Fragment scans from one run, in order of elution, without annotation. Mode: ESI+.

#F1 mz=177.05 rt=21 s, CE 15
strong (>30%): 54.62 55.18 63.73 85.52 93.65 102.05 105.00 113.00 117.00 118.77 129.03 140.40 148.45 159.04

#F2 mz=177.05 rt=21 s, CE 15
strong (>30%): 78.98 103.02 105.00 106.99 117.00 141.03 159.29 177.11
medium (5-30%): 53.92 81.97 102.00 123.56 131.01 154.19

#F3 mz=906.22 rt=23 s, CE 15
strong (>30%): 221.08 281.04 341.01 355.06 356.06 429.07 906.22
medium (5-30%): 85.35 142.55 207.03 221.08 342.01 430.07 816.83

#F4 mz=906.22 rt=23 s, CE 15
strong (>30%): 221.08 281.04 341.00 355.06 356.06 429.07 906.22
medium (5-30%): 207.03 266.99 267.99 430.07 431.07 475.15 538.89

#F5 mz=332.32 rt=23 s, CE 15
strong (>30%): 91.05 240.26 332.32
medium (5-30%): 122.95 138.95 164.96 164.97 189.09 194.97 219.01 240.71 241.27 261.05 300.39

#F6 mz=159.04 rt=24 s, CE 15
strong (>30%): 56.39 67.12 77.14 89.51 97.01 102.78 104.02 106.53 115.61 117.00 120.01 135.42 138.32 157.08

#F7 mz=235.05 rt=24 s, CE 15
strong (>30%): 123.96 138.95 139.00 148.97 152.11 169.92 189.02 190.98 218.18 224.01 224.16 235.06 235.06
medium (5-30%): 235.05

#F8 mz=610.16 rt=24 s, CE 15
strong (>30%): 221.08 266.99 355.06 356.06
medium (5-30%): 147.06 222.08 265.01 267.99 281.04 281.05 282.04 357.05 400.97 401.97

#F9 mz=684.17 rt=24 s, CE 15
strong (>30%): 207.03 221.08 266.99 341.00 355.06 429.07 684.17
medium (5-30%): 73.05 147.06 342.01 342.01 356.05 400.97 430.07

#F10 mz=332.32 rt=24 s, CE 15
strong (>30%): 91.05 240.26 332.32
medium (5-30%): 122.95 138.95 162.99 241.27 261.05
weak (<5%): 164.96 189.00 190.98 194.97 201.00 219.01

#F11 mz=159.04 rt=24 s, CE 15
strong (>30%): 86.99 87.02 101.00 117.00 118.00 124.02 129.03 131.01 131.32
medium (5-30%): 104.02 105.00

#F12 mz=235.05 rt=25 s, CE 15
strong (>30%): 71.18 122.95 126.08 138.95 139.95 160.04 209.00 235.05 235.06
medium (5-30%): 71.21 123.10

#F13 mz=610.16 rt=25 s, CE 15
strong (>30%): 147.06 221.08 266.99 281.04 282.04 355.06 356.06 357.05
medium (5-30%): 73.05 267.99 326.96 355.06 400.97 610.16

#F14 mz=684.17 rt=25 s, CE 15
strong (>30%): 221.08 266.99 341.01 342.01 355.06 429.07
medium (5-30%): 147.06 207.03 207.03 281.04 324.98 343.00 430.07 684.17

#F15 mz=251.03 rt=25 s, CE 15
strong (>30%): 51.82 53.22 72.27 73.32 84.81 99.52 123.67 142.87 160.91 172.74 204.10 215.01 218.34 227.34

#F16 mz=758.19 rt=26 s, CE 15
strong (>30%): 147.06 207.03 281.04 341.01
medium (5-30%): 221.08 266.99 282.04 326.95 342.01 415.02 429.07 503.09 758.17 758.20

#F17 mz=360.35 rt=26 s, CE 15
strong (>30%): 268.29 360.35
medium (5-30%): 91.05 211.82 269.29 332.17 337.64
weak (<5%): 164.94 261.12 269.30 276.99 279.12 280.11 289.03

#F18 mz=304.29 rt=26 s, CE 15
strong (>30%): 91.05 138.95 212.23 304.29
medium (5-30%): 81.07 91.20 146.99 212.30 212.66 213.24 219.08 221.01 255.30 304.26

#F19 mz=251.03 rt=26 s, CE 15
strong (>30%): 128.06 133.03 138.94 138.95 156.96 226.42
medium (5-30%): 209.28

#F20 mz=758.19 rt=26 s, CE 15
strong (>30%): 281.04 341.01
medium (5-30%): 147.06 207.03 221.08 282.05 326.96 342.01 343.00 355.06 415.02 429.07 503.09 758.18

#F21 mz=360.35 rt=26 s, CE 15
strong (>30%): 268.29 360.35
medium (5-30%): 91.05 180.97 220.16 220.97 269.29 345.54
weak (<5%): 51.43 173.10 182.95 191.96 300.14 305.52

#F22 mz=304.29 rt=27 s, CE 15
strong (>30%): 156.96 212.23 268.83 304.29 304.30
medium (5-30%): 71.05 78.99 91.06 141.34 154.60 156.95 213.24 225.11 243.04

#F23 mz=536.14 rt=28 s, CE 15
strong (>30%): 281.04
medium (5-30%): 65.66 147.06 148.06 182.04 207.03 221.08 248.98 282.04 282.05 283.04 293.48 326.95 415.03

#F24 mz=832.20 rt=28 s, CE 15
strong (>30%): 221.08 281.04 341.01 355.06
medium (5-30%): 147.06 207.03 222.08 266.99 281.03 282.04 342.01 356.06 415.02 832.21

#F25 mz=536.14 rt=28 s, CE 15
strong (>30%): 281.04 282.04
medium (5-30%): 73.05 147.06 149.04 207.03 237.83 265.01 283.04 326.95 328.95 341.00 503.09 504.08

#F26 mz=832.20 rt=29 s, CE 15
strong (>30%): 281.04 355.06 356.06
medium (5-30%): 207.03 221.08 221.08 222.08 266.99 266.99 282.05 341.00 341.01 343.01 832.20

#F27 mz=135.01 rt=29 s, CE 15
strong (>30%): 53.05 56.02 57.02 58.72 76.11 76.74 83.91 85.30 112.24 115.34 118.47 119.92 124.33 127.49

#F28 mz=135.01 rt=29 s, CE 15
strong (>30%): 79.93 97.66 106.79 121.07 123.93

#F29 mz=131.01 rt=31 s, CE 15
strong (>30%): 55.06 57.28 65.15 65.86 67.99 71.59 81.21 82.50 87.54 88.43 92.04 110.81 117.40 126.18

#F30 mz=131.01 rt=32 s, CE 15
strong (>30%): 126.32

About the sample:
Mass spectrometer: Waters SYNAPT G2-S
